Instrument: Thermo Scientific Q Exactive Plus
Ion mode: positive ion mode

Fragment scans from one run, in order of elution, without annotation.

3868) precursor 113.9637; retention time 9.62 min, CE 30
mz = 52.7761 | height = 14
mz = 68.1816 | height = 100
mz = 72.1605 | height = 16
mz = 75.8177 | height = 17
mz = 76.5967 | height = 16
mz = 91.3977 | height = 17
mz = 91.5155 | height = 17
mz = 97.4218 | height = 32
mz = 97.4283 | height = 35
mz = 97.5052 | height = 15
mz = 98.2422 | height = 19

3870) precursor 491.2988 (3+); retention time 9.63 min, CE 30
mz = 102.0676 | height = 27
mz = 124.0807 | height = 21
mz = 131.0702 | height = 7
mz = 133.0859 | height = 100
mz = 146.0939 | height = 10
mz = 155.0991 | height = 18
mz = 164.1046 | height = 7
mz = 168.1071 | height = 5
mz = 177.1122 | height = 52
mz = 177.6140 | height = 4
mz = 199.1254 | height = 21
mz = 199.6270 | height = 5
mz = 221.1386 | height = 23
mz = 283.1756 | height = 6

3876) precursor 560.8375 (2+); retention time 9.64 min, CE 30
mz = 80.0548 | height = 7
mz = 87.0442 | height = 19
mz = 89.0598 | height = 100
mz = 102.0676 | height = 7
mz = 117.0546 | height = 10
mz = 117.0911 | height = 5
mz = 124.0807 | height = 5
mz = 131.0704 | height = 5
mz = 133.0859 | height = 70
mz = 177.1123 | height = 30
mz = 199.1251 | height = 9
mz = 205.1073 | height = 10
mz = 221.1387 | height = 17
mz = 229.6520 | height = 7

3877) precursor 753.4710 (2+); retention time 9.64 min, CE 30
mz = 117.0910 | height = 8
mz = 131.0703 | height = 9
mz = 133.0859 | height = 100
mz = 177.1122 | height = 39
mz = 199.1251 | height = 6
mz = 221.1386 | height = 16
mz = 229.6523 | height = 10
mz = 243.1517 | height = 6
mz = 251.6650 | height = 11
mz = 273.6777 | height = 6
mz = 744.9594 | height = 33
mz = 745.4597 | height = 19
mz = 745.9640 | height = 6
mz = 753.4724 | height = 62

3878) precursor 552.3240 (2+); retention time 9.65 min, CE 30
mz = 80.0548 | height = 15
mz = 87.0442 | height = 26
mz = 89.0598 | height = 100
mz = 102.0675 | height = 13
mz = 117.0547 | height = 6
mz = 124.0807 | height = 6
mz = 131.0702 | height = 4
mz = 133.0859 | height = 65
mz = 155.0990 | height = 10
mz = 164.1043 | height = 4
mz = 177.1122 | height = 34
mz = 199.1254 | height = 21
mz = 221.1388 | height = 16
mz = 243.1518 | height = 6

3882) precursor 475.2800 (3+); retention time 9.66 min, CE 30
mz = 102.0674 | height = 26
mz = 103.0389 | height = 27
mz = 109.0573 | height = 23
mz = 124.0807 | height = 11
mz = 129.0545 | height = 30
mz = 131.0702 | height = 24
mz = 133.0859 | height = 100
mz = 146.0932 | height = 9
mz = 153.0833 | height = 18
mz = 155.0994 | height = 11
mz = 175.0965 | height = 24
mz = 177.1122 | height = 44
mz = 199.1252 | height = 12
mz = 221.1384 | height = 11

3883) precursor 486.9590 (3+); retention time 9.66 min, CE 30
mz = 102.0676 | height = 22
mz = 103.0390 | height = 47
mz = 117.0910 | height = 6
mz = 124.0808 | height = 13
mz = 131.0703 | height = 14
mz = 133.0859 | height = 100
mz = 146.0937 | height = 8
mz = 147.0655 | height = 7
mz = 155.0992 | height = 13
mz = 175.0966 | height = 8
mz = 177.1122 | height = 52
mz = 199.1254 | height = 22
mz = 221.1385 | height = 29
mz = 243.1517 | height = 12

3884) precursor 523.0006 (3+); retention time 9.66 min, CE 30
mz = 124.0807 | height = 13
mz = 131.0704 | height = 9
mz = 133.0859 | height = 100
mz = 155.0991 | height = 12
mz = 177.1122 | height = 48
mz = 199.1255 | height = 17
mz = 221.1386 | height = 25
mz = 229.6521 | height = 11
mz = 243.1516 | height = 14
mz = 251.6647 | height = 11
mz = 265.1648 | height = 9
mz = 273.6785 | height = 9
mz = 511.6497 | height = 9
mz = 517.3258 | height = 10

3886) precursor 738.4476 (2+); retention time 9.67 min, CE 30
mz = 102.0677 | height = 10
mz = 103.0390 | height = 73
mz = 117.0910 | height = 8
mz = 124.0806 | height = 9
mz = 131.0703 | height = 14
mz = 133.0860 | height = 99
mz = 147.0653 | height = 9
mz = 177.1121 | height = 35
mz = 221.1387 | height = 14
mz = 229.6517 | height = 8
mz = 251.6645 | height = 8
mz = 729.9359 | height = 32
mz = 730.4362 | height = 21
mz = 738.4487 | height = 100

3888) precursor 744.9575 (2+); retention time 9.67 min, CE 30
mz = 117.0910 | height = 8
mz = 124.0806 | height = 7
mz = 131.0702 | height = 8
mz = 133.0859 | height = 100
mz = 175.0966 | height = 6
mz = 177.1122 | height = 44
mz = 199.1252 | height = 12
mz = 207.6387 | height = 11
mz = 221.1387 | height = 24
mz = 229.6521 | height = 14
mz = 243.1512 | height = 9
mz = 251.6649 | height = 11
mz = 265.1646 | height = 5
mz = 273.6779 | height = 5

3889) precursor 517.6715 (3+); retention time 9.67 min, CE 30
mz = 124.0806 | height = 9
mz = 131.0698 | height = 7
mz = 133.0859 | height = 100
mz = 155.0990 | height = 9
mz = 177.1121 | height = 47
mz = 199.1253 | height = 19
mz = 221.1385 | height = 32
mz = 229.6518 | height = 11
mz = 243.1519 | height = 9
mz = 251.6646 | height = 9
mz = 265.1651 | height = 8
mz = 744.9574 | height = 7
mz = 753.4718 | height = 15
mz = 753.9727 | height = 8

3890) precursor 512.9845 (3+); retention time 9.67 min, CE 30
mz = 124.0805 | height = 12
mz = 131.0703 | height = 16
mz = 133.0859 | height = 100
mz = 147.0650 | height = 12
mz = 155.0991 | height = 10
mz = 175.0964 | height = 11
mz = 177.1121 | height = 50
mz = 199.1250 | height = 16
mz = 221.1382 | height = 22
mz = 243.1516 | height = 9
mz = 495.6325 | height = 10
mz = 495.9659 | height = 12
mz = 501.3072 | height = 10
mz = 501.6394 | height = 10

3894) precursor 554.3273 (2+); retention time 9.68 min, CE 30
mz = 87.0441 | height = 57
mz = 89.0597 | height = 100
mz = 97.4225 | height = 10
mz = 103.0389 | height = 49
mz = 103.0753 | height = 9
mz = 117.0546 | height = 40
mz = 131.0702 | height = 11
mz = 133.0858 | height = 69
mz = 177.1124 | height = 19
mz = 205.1074 | height = 11
mz = 531.8181 | height = 16
mz = 532.3181 | height = 11
mz = 545.8133 | height = 11
mz = 554.3271 | height = 34

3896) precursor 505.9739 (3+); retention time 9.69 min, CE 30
mz = 124.0806 | height = 18
mz = 131.0702 | height = 7
mz = 133.0859 | height = 100
mz = 134.0894 | height = 5
mz = 146.0938 | height = 10
mz = 155.0990 | height = 20
mz = 164.1045 | height = 9
mz = 168.1069 | height = 6
mz = 177.1121 | height = 55
mz = 199.1254 | height = 24
mz = 221.1386 | height = 28
mz = 243.1515 | height = 6
mz = 265.1644 | height = 5
mz = 283.1746 | height = 7

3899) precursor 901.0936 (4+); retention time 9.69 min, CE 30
mz = 894.0894 | height = 3
mz = 894.3460 | height = 5
mz = 894.5982 | height = 4
mz = 894.8493 | height = 5
mz = 895.0951 | height = 5
mz = 896.8391 | height = 3
mz = 897.1027 | height = 5
mz = 897.3447 | height = 5
mz = 897.5978 | height = 4
mz = 901.0956 | height = 100
mz = 902.5960 | height = 27
mz = 1146.7720 | height = 4
mz = 1147.0938 | height = 4
mz = 1147.4365 | height = 6

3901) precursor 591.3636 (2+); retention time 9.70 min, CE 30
mz = 87.0441 | height = 27
mz = 89.0597 | height = 100
mz = 102.0676 | height = 9
mz = 117.0546 | height = 8
mz = 124.0807 | height = 9
mz = 133.0858 | height = 68
mz = 177.1121 | height = 27
mz = 205.1071 | height = 8
mz = 221.1389 | height = 11
mz = 229.6521 | height = 10
mz = 251.6658 | height = 7
mz = 568.8540 | height = 10
mz = 582.8521 | height = 10
mz = 591.3696 | height = 26

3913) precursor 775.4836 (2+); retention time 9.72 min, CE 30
mz = 117.0909 | height = 10
mz = 131.0702 | height = 9
mz = 133.0858 | height = 100
mz = 177.1120 | height = 40
mz = 207.6383 | height = 7
mz = 221.1385 | height = 19
mz = 229.6519 | height = 15
mz = 243.1513 | height = 9
mz = 251.6645 | height = 12
mz = 273.6779 | height = 8
mz = 766.9714 | height = 43
mz = 767.4729 | height = 31
mz = 767.9747 | height = 8
mz = 775.4846 | height = 90

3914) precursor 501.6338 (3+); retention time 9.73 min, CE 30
mz = 117.0910 | height = 14
mz = 124.0807 | height = 16
mz = 129.0545 | height = 9
mz = 131.0702 | height = 13
mz = 133.0858 | height = 100
mz = 146.0938 | height = 7
mz = 155.0992 | height = 11
mz = 175.0966 | height = 8
mz = 177.1120 | height = 55
mz = 199.1252 | height = 20
mz = 221.1386 | height = 28
mz = 243.1515 | height = 11
mz = 265.1640 | height = 9
mz = 485.3320 | height = 11

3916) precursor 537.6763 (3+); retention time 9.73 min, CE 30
mz = 124.0806 | height = 13
mz = 131.0701 | height = 9
mz = 133.0858 | height = 100
mz = 155.0990 | height = 11
mz = 177.1121 | height = 47
mz = 199.1253 | height = 18
mz = 207.6385 | height = 8
mz = 221.1384 | height = 30
mz = 229.6517 | height = 10
mz = 243.1515 | height = 14
mz = 251.6644 | height = 11
mz = 265.1642 | height = 9
mz = 273.6778 | height = 7
mz = 526.6601 | height = 10

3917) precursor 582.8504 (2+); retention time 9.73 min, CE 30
mz = 87.0442 | height = 23
mz = 89.0598 | height = 100
mz = 102.0675 | height = 7
mz = 117.0547 | height = 12
mz = 117.0910 | height = 6
mz = 124.0810 | height = 5
mz = 131.0701 | height = 5
mz = 133.0859 | height = 67
mz = 177.1122 | height = 26
mz = 199.1252 | height = 5
mz = 205.1075 | height = 10
mz = 221.1388 | height = 17
mz = 229.6514 | height = 6
mz = 243.1521 | height = 8

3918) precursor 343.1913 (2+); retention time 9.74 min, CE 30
mz = 67.8704 | height = 23
mz = 89.0598 | height = 48
mz = 110.0362 | height = 100
mz = 133.0859 | height = 16
mz = 193.0497 | height = 23
mz = 195.1225 | height = 29
mz = 229.1073 | height = 63
mz = 229.6087 | height = 13
mz = 237.0760 | height = 20
mz = 281.1017 | height = 42
mz = 325.1285 | height = 44
mz = 369.1530 | height = 18
mz = 413.1802 | height = 14
mz = 457.2055 | height = 13

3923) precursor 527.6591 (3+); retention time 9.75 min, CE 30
mz = 124.0807 | height = 9
mz = 131.0704 | height = 15
mz = 133.0860 | height = 100
mz = 147.0655 | height = 12
mz = 175.0966 | height = 10
mz = 177.1122 | height = 45
mz = 199.1253 | height = 17
mz = 221.1385 | height = 25
mz = 229.6519 | height = 8
mz = 243.1520 | height = 13
mz = 251.6653 | height = 10
mz = 510.3057 | height = 12
mz = 515.9821 | height = 9
mz = 516.3141 | height = 10

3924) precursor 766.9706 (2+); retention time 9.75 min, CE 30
mz = 117.0911 | height = 9
mz = 124.0808 | height = 7
mz = 131.0704 | height = 9
mz = 133.0860 | height = 100
mz = 175.0964 | height = 9
mz = 177.1124 | height = 46
mz = 199.1253 | height = 9
mz = 207.6389 | height = 8
mz = 221.1391 | height = 22
mz = 229.6525 | height = 12
mz = 243.1510 | height = 11
mz = 251.6658 | height = 10
mz = 265.1636 | height = 7
mz = 283.1731 | height = 6

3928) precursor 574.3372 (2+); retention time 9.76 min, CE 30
mz = 80.0547 | height = 21
mz = 87.0442 | height = 37
mz = 89.0598 | height = 100
mz = 97.4242 | height = 8
mz = 102.0675 | height = 16
mz = 117.0545 | height = 16
mz = 124.0808 | height = 7
mz = 133.0859 | height = 75
mz = 155.0992 | height = 18
mz = 177.1120 | height = 39
mz = 199.1252 | height = 19
mz = 221.1388 | height = 21
mz = 243.1517 | height = 8
mz = 281.1130 | height = 9

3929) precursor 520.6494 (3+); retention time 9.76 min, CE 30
mz = 117.0910 | height = 6
mz = 124.0806 | height = 19
mz = 131.0703 | height = 7
mz = 133.0859 | height = 100
mz = 146.0935 | height = 12
mz = 155.0991 | height = 22
mz = 164.1044 | height = 8
mz = 168.1070 | height = 6
mz = 177.1121 | height = 57
mz = 199.1252 | height = 26
mz = 221.1386 | height = 24
mz = 243.1520 | height = 8
mz = 265.1640 | height = 5
mz = 283.1755 | height = 7

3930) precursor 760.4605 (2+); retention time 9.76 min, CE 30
mz = 113.0597 | height = 8
mz = 117.0909 | height = 7
mz = 124.0808 | height = 10
mz = 131.0702 | height = 15
mz = 133.0858 | height = 100
mz = 147.0652 | height = 7
mz = 175.0970 | height = 7
mz = 177.1119 | height = 35
mz = 191.0916 | height = 6
mz = 221.1385 | height = 11
mz = 229.6526 | height = 7
mz = 751.9484 | height = 36
mz = 752.4502 | height = 23
mz = 760.4625 | height = 97

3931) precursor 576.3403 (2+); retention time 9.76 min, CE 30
mz = 87.0441 | height = 60
mz = 89.0598 | height = 100
mz = 103.0389 | height = 42
mz = 117.0547 | height = 31
mz = 131.0702 | height = 11
mz = 133.0859 | height = 73
mz = 177.1122 | height = 22
mz = 205.1064 | height = 9
mz = 221.1388 | height = 9
mz = 237.0770 | height = 8
mz = 553.8277 | height = 8
mz = 567.8262 | height = 16
mz = 568.3296 | height = 6
mz = 576.3421 | height = 37

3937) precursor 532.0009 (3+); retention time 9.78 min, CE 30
mz = 124.0807 | height = 12
mz = 131.0703 | height = 7
mz = 133.0859 | height = 100
mz = 146.0939 | height = 7
mz = 155.0991 | height = 11
mz = 177.1122 | height = 53
mz = 199.1253 | height = 21
mz = 207.6387 | height = 6
mz = 221.1387 | height = 35
mz = 229.6520 | height = 10
mz = 243.1517 | height = 15
mz = 251.6648 | height = 7
mz = 265.1649 | height = 7
mz = 283.1751 | height = 6

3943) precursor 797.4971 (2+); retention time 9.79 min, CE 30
mz = 117.0911 | height = 8
mz = 131.0703 | height = 9
mz = 133.0860 | height = 100
mz = 175.0963 | height = 7
mz = 177.1122 | height = 41
mz = 207.6391 | height = 7
mz = 221.1386 | height = 17
mz = 229.6521 | height = 11
mz = 251.6650 | height = 12
mz = 273.6779 | height = 9
mz = 788.9855 | height = 47
mz = 789.4871 | height = 32
mz = 789.9857 | height = 10
mz = 797.4987 | height = 90

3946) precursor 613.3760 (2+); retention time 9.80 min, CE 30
mz = 87.0441 | height = 21
mz = 89.0598 | height = 100
mz = 102.0674 | height = 10
mz = 117.0546 | height = 12
mz = 124.0807 | height = 8
mz = 133.0859 | height = 73
mz = 177.1122 | height = 26
mz = 205.1072 | height = 9
mz = 221.1386 | height = 11
mz = 229.6525 | height = 9
mz = 265.6633 | height = 7
mz = 590.8679 | height = 12
mz = 604.8654 | height = 16
mz = 613.3796 | height = 37

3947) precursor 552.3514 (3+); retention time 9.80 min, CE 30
mz = 124.0806 | height = 13
mz = 131.0703 | height = 7
mz = 133.0859 | height = 100
mz = 155.0992 | height = 9
mz = 177.1122 | height = 50
mz = 199.1254 | height = 18
mz = 221.1386 | height = 27
mz = 229.6523 | height = 13
mz = 243.1516 | height = 10
mz = 251.6646 | height = 13
mz = 265.1646 | height = 9
mz = 273.6778 | height = 11
mz = 541.0009 | height = 11
mz = 546.6768 | height = 12

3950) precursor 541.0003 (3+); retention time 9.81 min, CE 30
mz = 117.0908 | height = 7
mz = 124.0806 | height = 14
mz = 131.0699 | height = 9
mz = 133.0859 | height = 100
mz = 146.0938 | height = 9
mz = 155.0991 | height = 10
mz = 164.1046 | height = 5
mz = 175.0966 | height = 7
mz = 177.1121 | height = 55
mz = 199.1253 | height = 24
mz = 221.1385 | height = 36
mz = 243.1513 | height = 14
mz = 251.6641 | height = 6
mz = 265.1641 | height = 8

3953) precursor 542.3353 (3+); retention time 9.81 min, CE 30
mz = 124.0808 | height = 13
mz = 131.0703 | height = 15
mz = 133.0859 | height = 100
mz = 134.0893 | height = 9
mz = 147.0652 | height = 13
mz = 155.0988 | height = 12
mz = 175.0968 | height = 11
mz = 177.1122 | height = 47
mz = 199.1256 | height = 14
mz = 221.1387 | height = 26
mz = 243.1523 | height = 10
mz = 251.6652 | height = 10
mz = 530.6590 | height = 14
mz = 530.9912 | height = 11

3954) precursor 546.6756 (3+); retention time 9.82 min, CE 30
mz = 124.0807 | height = 10
mz = 131.0702 | height = 7
mz = 133.0859 | height = 100
mz = 146.0937 | height = 8
mz = 155.0992 | height = 9
mz = 177.1122 | height = 46
mz = 199.1253 | height = 15
mz = 221.1387 | height = 29
mz = 229.6520 | height = 11
mz = 243.1518 | height = 14
mz = 251.6650 | height = 8
mz = 265.1647 | height = 9
mz = 273.6782 | height = 8
mz = 797.5004 | height = 10

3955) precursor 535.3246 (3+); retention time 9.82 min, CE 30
mz = 117.0911 | height = 7
mz = 124.0808 | height = 22
mz = 131.0700 | height = 7
mz = 133.0859 | height = 100
mz = 146.0939 | height = 12
mz = 155.0992 | height = 19
mz = 164.1045 | height = 8
mz = 168.1066 | height = 5
mz = 175.0968 | height = 5
mz = 177.1123 | height = 63
mz = 199.1253 | height = 28
mz = 221.1386 | height = 30
mz = 243.1520 | height = 8
mz = 283.1753 | height = 8

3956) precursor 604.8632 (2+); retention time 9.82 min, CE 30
mz = 87.0442 | height = 20
mz = 89.0598 | height = 100
mz = 102.0676 | height = 5
mz = 117.0546 | height = 10
mz = 117.0911 | height = 6
mz = 131.0704 | height = 5
mz = 133.0860 | height = 69
mz = 177.1123 | height = 27
mz = 199.1257 | height = 6
mz = 205.1077 | height = 10
mz = 221.1386 | height = 17
mz = 229.6523 | height = 8
mz = 243.1516 | height = 6
mz = 243.6493 | height = 5

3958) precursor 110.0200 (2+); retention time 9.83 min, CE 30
mz = 54.5621 | height = 20
mz = 56.3935 | height = 21
mz = 57.5304 | height = 21
mz = 60.2715 | height = 22
mz = 63.5082 | height = 19
mz = 97.4274 | height = 100
mz = 99.9911 | height = 20
mz = 104.2322 | height = 21
mz = 172.5913 | height = 21
mz = 184.2826 | height = 26

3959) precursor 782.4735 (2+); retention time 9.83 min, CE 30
mz = 117.0907 | height = 8
mz = 131.0704 | height = 13
mz = 133.0860 | height = 100
mz = 147.0649 | height = 8
mz = 175.0966 | height = 6
mz = 177.1124 | height = 41
mz = 193.0492 | height = 11
mz = 221.1389 | height = 12
mz = 235.1177 | height = 8
mz = 237.0764 | height = 13
mz = 251.6644 | height = 9
mz = 773.9614 | height = 32
mz = 774.4573 | height = 14
mz = 782.4749 | height = 93

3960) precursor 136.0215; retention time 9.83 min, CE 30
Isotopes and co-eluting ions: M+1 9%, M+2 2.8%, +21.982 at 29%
mz = 59.5491 | height = 12
mz = 64.2125 | height = 13
mz = 67.8768 | height = 100
mz = 70.0523 | height = 12
mz = 72.2620 | height = 14
mz = 73.0922 | height = 12
mz = 74.4279 | height = 13
mz = 88.8094 | height = 13
mz = 97.4233 | height = 48
mz = 136.0215 | height = 41

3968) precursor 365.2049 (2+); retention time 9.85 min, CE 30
mz = 88.0231 | height = 15
mz = 89.0598 | height = 37
mz = 110.0362 | height = 100
mz = 110.5379 | height = 13
mz = 133.0860 | height = 15
mz = 176.0755 | height = 9
mz = 193.0494 | height = 21
mz = 237.0755 | height = 9
mz = 251.1200 | height = 41
mz = 251.6216 | height = 8
mz = 273.1331 | height = 17
mz = 281.1025 | height = 19
mz = 325.1281 | height = 24
mz = 369.1550 | height = 18

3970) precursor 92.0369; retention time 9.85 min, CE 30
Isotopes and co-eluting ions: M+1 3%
mz = 52.0190 | height = 100
mz = 59.9309 | height = 44
mz = 89.0021 | height = 93

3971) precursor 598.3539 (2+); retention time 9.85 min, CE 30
mz = 87.0442 | height = 48
mz = 89.0598 | height = 100
mz = 103.0390 | height = 44
mz = 117.0546 | height = 35
mz = 131.0704 | height = 12
mz = 133.0860 | height = 63
mz = 177.1119 | height = 25
mz = 205.1075 | height = 11
mz = 221.1384 | height = 10
mz = 243.6494 | height = 9
mz = 575.8448 | height = 10
mz = 589.8414 | height = 16
mz = 590.3409 | height = 9
mz = 598.3546 | height = 55

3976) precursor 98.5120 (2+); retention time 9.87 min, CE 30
mz = 55.0549 | height = 15
mz = 57.9355 | height = 13
mz = 67.5379 | height = 7
mz = 70.0656 | height = 10
mz = 71.0494 | height = 8
mz = 72.9376 | height = 19
mz = 79.0547 | height = 27
mz = 81.0701 | height = 100
mz = 87.0040 | height = 30
mz = 90.9479 | height = 10
mz = 96.0092 | height = 10
mz = 113.9634 | height = 20
mz = 131.9739 | height = 19
mz = 165.6670 | height = 7

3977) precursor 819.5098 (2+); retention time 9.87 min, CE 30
mz = 117.0908 | height = 9
mz = 124.0804 | height = 6
mz = 131.0703 | height = 9
mz = 133.0858 | height = 100
mz = 177.1121 | height = 39
mz = 221.1384 | height = 16
mz = 229.6519 | height = 10
mz = 243.1516 | height = 6
mz = 251.6647 | height = 10
mz = 273.6782 | height = 7
mz = 810.9985 | height = 33
mz = 811.4989 | height = 36
mz = 811.9988 | height = 11
mz = 819.5115 | height = 85

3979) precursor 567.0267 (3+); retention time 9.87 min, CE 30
mz = 124.0805 | height = 13
mz = 133.0858 | height = 100
mz = 155.0988 | height = 11
mz = 177.1121 | height = 47
mz = 199.1252 | height = 15
mz = 221.1385 | height = 25
mz = 229.6520 | height = 15
mz = 243.1515 | height = 15
mz = 251.6651 | height = 11
mz = 273.6780 | height = 9
mz = 555.6758 | height = 9
mz = 556.0115 | height = 9
mz = 561.3510 | height = 10
mz = 561.6870 | height = 11

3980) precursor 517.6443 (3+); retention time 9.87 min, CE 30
mz = 109.0568 | height = 8
mz = 117.0908 | height = 9
mz = 124.0803 | height = 9
mz = 129.0545 | height = 8
mz = 131.0702 | height = 21
mz = 133.0858 | height = 100
mz = 147.0646 | height = 13
mz = 175.0969 | height = 13
mz = 177.1121 | height = 43
mz = 191.0917 | height = 9
mz = 199.1252 | height = 15
mz = 221.1390 | height = 17
mz = 235.1179 | height = 8
mz = 243.1508 | height = 9

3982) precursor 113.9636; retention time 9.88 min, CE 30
mz = 51.9347 | height = 84
mz = 54.9866 | height = 98
mz = 71.0853 | height = 94
mz = 88.9975 | height = 100

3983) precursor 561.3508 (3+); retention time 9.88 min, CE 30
mz = 124.0807 | height = 14
mz = 131.0702 | height = 9
mz = 133.0859 | height = 100
mz = 146.0940 | height = 7
mz = 155.0991 | height = 7
mz = 177.1122 | height = 51
mz = 199.1254 | height = 19
mz = 207.6384 | height = 9
mz = 221.1386 | height = 32
mz = 229.6520 | height = 8
mz = 243.1519 | height = 15
mz = 251.6651 | height = 9
mz = 265.1647 | height = 8
mz = 819.5135 | height = 9

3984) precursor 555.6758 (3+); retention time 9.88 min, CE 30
mz = 124.0806 | height = 16
mz = 131.0702 | height = 8
mz = 133.0860 | height = 100
mz = 134.0894 | height = 6
mz = 146.0937 | height = 8
mz = 155.0992 | height = 14
mz = 177.1122 | height = 61
mz = 199.1254 | height = 26
mz = 221.1387 | height = 36
mz = 221.6402 | height = 6
mz = 229.6521 | height = 9
mz = 243.1516 | height = 18
mz = 265.1644 | height = 10
mz = 283.1755 | height = 8

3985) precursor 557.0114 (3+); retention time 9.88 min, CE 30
mz = 124.0807 | height = 14
mz = 129.0545 | height = 8
mz = 131.0704 | height = 12
mz = 133.0860 | height = 100
mz = 147.0652 | height = 10
mz = 155.0990 | height = 11
mz = 175.0966 | height = 10
mz = 177.1123 | height = 48
mz = 199.1253 | height = 14
mz = 221.1387 | height = 22
mz = 229.6518 | height = 9
mz = 243.1522 | height = 10
mz = 545.3339 | height = 11
mz = 545.6658 | height = 11

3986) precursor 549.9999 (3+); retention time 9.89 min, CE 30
mz = 117.0911 | height = 7
mz = 124.0806 | height = 19
mz = 131.0703 | height = 11
mz = 133.0858 | height = 100
mz = 146.0937 | height = 13
mz = 155.0991 | height = 22
mz = 168.1066 | height = 7
mz = 177.1121 | height = 65
mz = 199.1252 | height = 32
mz = 221.1384 | height = 35
mz = 243.1514 | height = 12
mz = 251.0916 | height = 7
mz = 265.1650 | height = 8
mz = 283.1741 | height = 8

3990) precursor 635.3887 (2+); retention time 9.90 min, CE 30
mz = 89.0598 | height = 100
mz = 102.0675 | height = 11
mz = 117.0546 | height = 10
mz = 117.0910 | height = 7
mz = 133.0859 | height = 73
mz = 177.1121 | height = 28
mz = 205.1073 | height = 10
mz = 221.1387 | height = 11
mz = 229.6518 | height = 7
mz = 251.6648 | height = 8
mz = 612.8800 | height = 14
mz = 626.8781 | height = 18
mz = 627.3792 | height = 8
mz = 635.3908 | height = 49

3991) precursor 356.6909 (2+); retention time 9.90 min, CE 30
mz = 68.1273 | height = 28
mz = 88.0232 | height = 10
mz = 89.0597 | height = 34
mz = 97.4268 | height = 13
mz = 110.0363 | height = 100
mz = 110.5381 | height = 11
mz = 133.0862 | height = 12
mz = 193.0490 | height = 25
mz = 229.1060 | height = 23
mz = 237.0753 | height = 10
mz = 251.1201 | height = 19
mz = 281.1022 | height = 30
mz = 325.1287 | height = 25
mz = 369.1548 | height = 20

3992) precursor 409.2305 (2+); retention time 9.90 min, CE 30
mz = 59.0500 | height = 5
mz = 73.0290 | height = 14
mz = 87.0442 | height = 11
mz = 89.0598 | height = 68
mz = 117.0547 | height = 13
mz = 133.0858 | height = 47
mz = 149.0233 | height = 26
mz = 177.1122 | height = 15
mz = 193.0494 | height = 100
mz = 194.0529 | height = 9
mz = 221.1386 | height = 7
mz = 237.0754 | height = 19
mz = 591.3590 | height = 7
mz = 608.3863 | height = 7

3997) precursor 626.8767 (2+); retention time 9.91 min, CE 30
mz = 87.0442 | height = 24
mz = 89.0598 | height = 100
mz = 117.0547 | height = 12
mz = 117.0910 | height = 9
mz = 131.0705 | height = 6
mz = 133.0859 | height = 75
mz = 177.1123 | height = 31
mz = 199.1252 | height = 7
mz = 205.1075 | height = 13
mz = 221.1388 | height = 17
mz = 229.1555 | height = 6
mz = 229.6521 | height = 7
mz = 243.1514 | height = 7
mz = 243.6494 | height = 7

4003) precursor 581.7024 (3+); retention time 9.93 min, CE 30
mz = 124.0807 | height = 11
mz = 133.0859 | height = 100
mz = 155.0992 | height = 11
mz = 177.1123 | height = 50
mz = 199.1253 | height = 14
mz = 207.6384 | height = 8
mz = 221.1387 | height = 26
mz = 229.6523 | height = 14
mz = 243.1517 | height = 13
mz = 251.6647 | height = 15
mz = 273.6777 | height = 11
mz = 570.3524 | height = 7
mz = 576.0291 | height = 12
mz = 576.3637 | height = 8

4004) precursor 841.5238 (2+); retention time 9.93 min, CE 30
mz = 117.0911 | height = 8
mz = 131.0704 | height = 8
mz = 133.0859 | height = 86
mz = 175.0964 | height = 6
mz = 177.1122 | height = 37
mz = 207.6389 | height = 6
mz = 221.1387 | height = 15
mz = 229.6528 | height = 8
mz = 251.6658 | height = 9
mz = 273.6780 | height = 7
mz = 833.0111 | height = 30
mz = 833.5126 | height = 37
mz = 834.0116 | height = 15
mz = 841.5242 | height = 100

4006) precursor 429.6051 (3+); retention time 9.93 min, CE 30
mz = 89.0597 | height = 100
mz = 97.4238 | height = 11
mz = 102.0675 | height = 20
mz = 117.0546 | height = 39
mz = 124.0805 | height = 14
mz = 131.0704 | height = 6
mz = 133.0859 | height = 75
mz = 134.0899 | height = 8
mz = 146.0938 | height = 6
mz = 155.0991 | height = 8
mz = 177.1120 | height = 36
mz = 199.1252 | height = 9
mz = 221.1384 | height = 19
mz = 265.1646 | height = 6

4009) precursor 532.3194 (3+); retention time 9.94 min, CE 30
mz = 124.0803 | height = 13
mz = 129.0546 | height = 10
mz = 131.0703 | height = 19
mz = 133.0859 | height = 100
mz = 147.0650 | height = 11
mz = 155.0990 | height = 10
mz = 175.0968 | height = 11
mz = 177.1121 | height = 45
mz = 199.1257 | height = 11
mz = 221.1386 | height = 20
mz = 229.6518 | height = 10
mz = 235.1174 | height = 8
mz = 236.6413 | height = 8
mz = 258.6542 | height = 11

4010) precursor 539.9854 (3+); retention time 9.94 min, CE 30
mz = 117.0910 | height = 8
mz = 124.0807 | height = 21
mz = 129.0545 | height = 16
mz = 131.0702 | height = 14
mz = 133.0859 | height = 100
mz = 146.0938 | height = 12
mz = 155.0990 | height = 14
mz = 175.0966 | height = 13
mz = 177.1121 | height = 48
mz = 199.1253 | height = 18
mz = 221.1385 | height = 27
mz = 243.1515 | height = 11
mz = 265.1646 | height = 7
mz = 283.1752 | height = 6
